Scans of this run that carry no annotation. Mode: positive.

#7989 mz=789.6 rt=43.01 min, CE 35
354.5 11
444.1 3
447.3 9
477.2 3
496.4 6
504.4 87
506.3 96
507.3 21
522.4 20
524.2 100
525.2 12
532.4 14
550.7 7
573.0 7
605.6 22
606.7 12
616.4 6
659.2 10

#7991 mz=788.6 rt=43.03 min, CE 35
412.2 7
445.4 2
504.5 100
506.4 30
522.3 12
524.6 55
532.6 5
602.5 5
603.4 52
605.3 11
645.3 2
685.1 8
710.6 5
715.0 7
722.6 12
770.3 16

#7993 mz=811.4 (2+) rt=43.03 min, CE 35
666.1 22
666.9 7
680.1 66
681.0 11
722.6 16
727.6 7
736.6 100
737.4 14
787.6 4
788.3 12
793.2 8
994.4 4
1065.4 10
1066.4 6
1164.5 19
1165.4 16
1221.6 9
1222.5 9

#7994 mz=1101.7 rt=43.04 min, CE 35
339.2 6
391.1 3
485.2 15
486.1 11
504.3 5
514.2 4
536.3 3
607.2 10
632.3 4
647.3 27
665.2 100
859.3 2
891.4 4
892.3 6
970.4 3
988.4 3
1043.4 18
1083.6 23

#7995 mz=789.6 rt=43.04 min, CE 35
504.3 100
505.1 4
506.4 41
507.5 37
522.2 2
524.5 87
525.4 14
532.6 8
590.8 22
603.8 6
605.5 30
606.5 10
616.8 6
704.6 6
705.6 10
714.9 7
737.3 3
745.1 4

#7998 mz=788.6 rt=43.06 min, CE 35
250.3 5
369.3 5
504.2 100
506.3 16
522.1 12
524.3 45
596.4 6
602.3 13
603.5 25
604.7 7
605.6 33
751.7 3
770.4 5

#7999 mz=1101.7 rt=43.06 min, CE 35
339.1 7
391.3 3
485.2 13
486.2 6
504.2 6
598.4 4
607.2 9
632.4 3
647.2 28
665.2 100
745.4 3
834.3 2
891.4 3
892.3 5
970.4 2
988.3 3
1043.5 16
1083.5 22

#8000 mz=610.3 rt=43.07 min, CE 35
174.2 3
195.1 18
224.1 3
236.2 10
365.2 14
366.3 5
368.2 11
369.2 3
397.2 99
398.2 22
434.1 3
436.1 14
448.2 100
449.2 20
577.2 24
578.2 8
591.2 3
592.2 3

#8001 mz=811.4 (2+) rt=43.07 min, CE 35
665.8 9
666.5 13
680.0 69
680.9 13
722.6 17
723.5 4
727.6 7
736.6 100
737.5 16
787.7 8
788.4 12
793.1 6
1065.4 9
1066.5 5
1164.5 22
1165.5 14
1221.4 10
1222.5 8

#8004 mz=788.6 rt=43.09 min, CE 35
309.8 7
357.7 18
369.5 12
415.4 10
476.1 10
503.3 9
504.4 60
506.6 43
522.3 6
524.3 100
603.1 32
603.8 15
605.6 4
752.0 20

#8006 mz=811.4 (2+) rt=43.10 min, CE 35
666.1 29
680.1 71
681.0 17
722.3 7
723.0 17
727.7 7
728.5 7
736.6 100
737.5 26
788.2 13
793.2 9
794.0 7
1065.4 11
1066.4 12
1164.5 20
1165.5 20
1221.5 11
1222.5 13

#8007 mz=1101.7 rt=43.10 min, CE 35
339.2 9
485.3 18
486.3 9
504.2 6
514.2 4
607.2 14
632.3 3
637.2 3
647.3 33
665.2 100
745.0 3
834.4 3
891.4 5
892.3 5
970.4 5
988.4 6
1043.4 15
1083.5 25

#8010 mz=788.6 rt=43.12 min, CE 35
275.5 4
445.0 12
504.2 100
504.9 9
506.5 64
522.3 8
524.3 48
596.1 15
602.6 5
603.4 51
605.1 20
714.8 7
729.1 5
737.0 31

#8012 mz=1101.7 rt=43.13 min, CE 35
339.2 7
391.2 3
485.3 16
486.3 9
504.2 4
514.1 3
535.2 3
536.3 3
607.3 12
632.4 4
647.2 26
665.2 100
891.4 4
892.2 7
970.4 3
1043.4 18
1083.0 2
1083.6 18

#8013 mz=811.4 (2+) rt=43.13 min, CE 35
666.1 26
679.7 37
680.3 36
681.0 9
722.4 10
723.1 9
727.7 6
736.5 100
737.4 17
787.8 9
788.5 11
793.2 7
1065.4 9
1066.4 7
1164.5 21
1165.5 13
1221.4 11
1222.4 8

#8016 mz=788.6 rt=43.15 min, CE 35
419.1 5
445.1 25
503.3 11
504.3 52
506.4 46
522.2 8
524.4 100
561.4 5
599.5 5
603.5 63
604.1 5
605.4 14
613.3 19
646.3 13
680.4 14
736.2 24
737.5 21
761.1 5

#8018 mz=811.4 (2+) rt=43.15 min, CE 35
666.0 31
666.9 9
680.0 95
680.8 17
722.6 26
736.2 68
736.9 100
788.1 19
789.1 6
793.1 12
994.4 6
1065.4 14
1066.5 9
1164.4 28
1165.5 18
1166.4 7
1221.5 15
1222.5 12

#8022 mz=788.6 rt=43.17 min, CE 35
341.4 5
347.5 3
504.4 76
506.3 79
522.3 17
524.4 100
554.5 16
558.2 7
599.1 5
603.4 98
604.1 12
605.4 40
701.0 10
715.0 20
743.5 5
752.3 12

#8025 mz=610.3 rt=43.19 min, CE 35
174.2 3
195.1 19
224.2 3
236.2 9
348.3 3
365.2 14
366.3 5
368.3 11
397.2 100
398.2 27
434.2 3
436.1 14
437.2 4
448.2 98
449.3 24
577.2 24
578.3 9
592.3 3

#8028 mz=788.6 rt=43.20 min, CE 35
478.5 3
504.3 100
506.4 68
522.7 4
524.2 30
603.1 38
603.8 8
605.6 9
647.3 9
688.4 4
689.3 7
769.5 10
770.7 23

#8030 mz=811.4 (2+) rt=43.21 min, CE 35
666.0 34
680.0 97
680.9 19
722.6 26
728.0 8
736.2 63
737.0 100
787.9 12
788.5 15
793.6 12
994.4 6
1065.4 11
1066.5 8
1164.5 27
1165.5 25
1166.5 7
1221.4 14
1222.5 16

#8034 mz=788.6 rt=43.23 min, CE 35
283.1 12
309.5 4
463.6 8
478.1 4
496.2 17
504.3 100
506.2 45
524.4 92
602.3 7
603.4 13
604.0 15
605.3 22
647.5 23
710.5 9
736.5 6
760.4 4
770.1 6
770.8 27

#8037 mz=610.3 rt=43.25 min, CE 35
174.2 3
195.1 16
224.2 3
236.2 8
348.2 3
365.2 14
366.3 4
368.2 10
397.2 95
398.2 24
434.3 3
436.1 13
437.2 3
448.2 100
449.2 23
577.2 24
578.3 8
592.3 3

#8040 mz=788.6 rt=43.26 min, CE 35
296.1 15
305.7 22
335.4 7
503.8 45
504.5 73
506.5 100
507.5 18
524.3 23
532.3 7
603.1 23
603.7 20
630.3 8
647.6 8
690.4 10
710.4 9
714.1 13
770.7 11

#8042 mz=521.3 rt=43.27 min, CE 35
184.1 40
185.2 6
502.3 23
503.3 100

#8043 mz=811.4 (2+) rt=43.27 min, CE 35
666.1 21
666.9 6
679.8 31
680.5 43
722.6 18
723.4 4
736.5 100
737.4 13
788.1 16
789.0 4
793.6 7
994.3 4
1065.4 8
1066.4 6
1164.4 17
1165.5 16
1221.5 9
1222.5 9

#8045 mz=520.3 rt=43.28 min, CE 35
184.2 36
502.3 100

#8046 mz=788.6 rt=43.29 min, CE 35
366.2 25
393.2 13
476.2 17
504.2 100
506.3 57
513.6 21
524.5 18
579.5 30
601.2 11
603.3 24
606.1 19
619.4 32
626.2 19
647.4 75
675.2 14
736.7 39
750.7 16
765.4 12

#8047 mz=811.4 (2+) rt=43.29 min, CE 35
666.1 34
679.7 41
680.5 73
722.6 30
727.6 9
736.2 58
736.9 100
788.0 21
789.0 6
793.7 14
994.4 7
1065.4 14
1066.4 7
1164.5 26
1165.5 24
1166.5 8
1221.4 13
1222.4 12

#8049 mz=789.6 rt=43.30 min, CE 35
439.3 11
447.4 8
504.2 100
505.4 96
506.4 48
510.9 16
524.4 38
525.1 5
576.3 23
589.3 8
604.5 13
606.7 7
630.6 12
658.9 16
751.8 7
771.3 36

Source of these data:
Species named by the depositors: Spinacia oleracea
Mass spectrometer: LTQ-FT (Thermo Fisher Scientific)
Run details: cultivar: Nihon; organism: Spinacia oleracea; treatment: normal film
